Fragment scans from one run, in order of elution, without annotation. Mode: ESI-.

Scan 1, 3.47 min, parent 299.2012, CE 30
MZ        Relative
59.014    1.00
87.009    0.60
217.004   0.86
236.134   0.28

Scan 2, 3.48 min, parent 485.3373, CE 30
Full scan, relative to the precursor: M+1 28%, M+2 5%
MZ        Relative
59.014    0.03
196.038   0.11
214.049   0.02
288.292   1.00
289.296   0.05
485.337   0.17

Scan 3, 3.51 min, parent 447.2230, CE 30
MZ        Relative
59.014    1.00
97.066    0.50
225.009   0.56
324.995   0.37

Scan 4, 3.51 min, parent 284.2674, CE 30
MZ        Relative
54.996    0.09
55.962    0.10
59.014    0.28
79.991    0.09
87.009    0.12
204.915   0.09
284.268   1.00

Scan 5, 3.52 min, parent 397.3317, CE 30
MZ        Relative
83.891    0.18
102.025   0.16
218.818   0.13
301.220   0.20
397.335   1.00

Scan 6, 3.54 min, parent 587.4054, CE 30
MZ        Relative
62.064    0.13
70.978    0.12
121.975   0.13
288.292   1.00
412.040   0.15
453.377   0.14
501.160   0.14
513.372   0.61

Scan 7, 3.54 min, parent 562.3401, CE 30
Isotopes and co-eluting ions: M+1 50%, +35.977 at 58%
MZ        Relative
61.988    0.91
81.898    0.63
277.124   1.00
278.125   0.65
293.725   0.56

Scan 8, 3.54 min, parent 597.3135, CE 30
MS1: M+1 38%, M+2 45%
MZ        Relative
83.155    0.90
259.147   0.92
275.640   0.88
331.938   1.00
486.252   0.98

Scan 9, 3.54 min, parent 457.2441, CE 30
MZ        Relative
59.014    1.00
128.054   0.22
207.238   0.21
225.045   0.22
261.958   0.26
318.970   0.21
439.373   0.32

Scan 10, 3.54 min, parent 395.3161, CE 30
MZ        Relative
59.014    0.34
85.063    0.25
124.836   0.29
395.314   1.00

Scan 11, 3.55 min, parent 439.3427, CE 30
MZ        Relative
59.014    0.68
61.988    0.36
105.881   0.30
286.127   0.33
294.999   0.31
301.218   0.36
338.223   0.31
395.297   1.00
426.187   0.34

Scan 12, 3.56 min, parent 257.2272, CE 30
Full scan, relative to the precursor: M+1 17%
MZ        Relative
59.014    0.94
87.009    1.00
104.912   0.53
153.093   0.89
174.142   0.56

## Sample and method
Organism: Caenorhabditis elegans
Instrument: Thermo Orbitrap ID-X Tribrid
Preparation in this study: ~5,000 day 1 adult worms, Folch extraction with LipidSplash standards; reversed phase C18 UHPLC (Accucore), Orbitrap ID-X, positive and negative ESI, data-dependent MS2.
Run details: method: negative mode lipidomics, C18; time: day 1 adult; medium: NGM plates with OP50, 51 mM NaCl; material: whole worms (day 1 adults); genotype: wild type
Project: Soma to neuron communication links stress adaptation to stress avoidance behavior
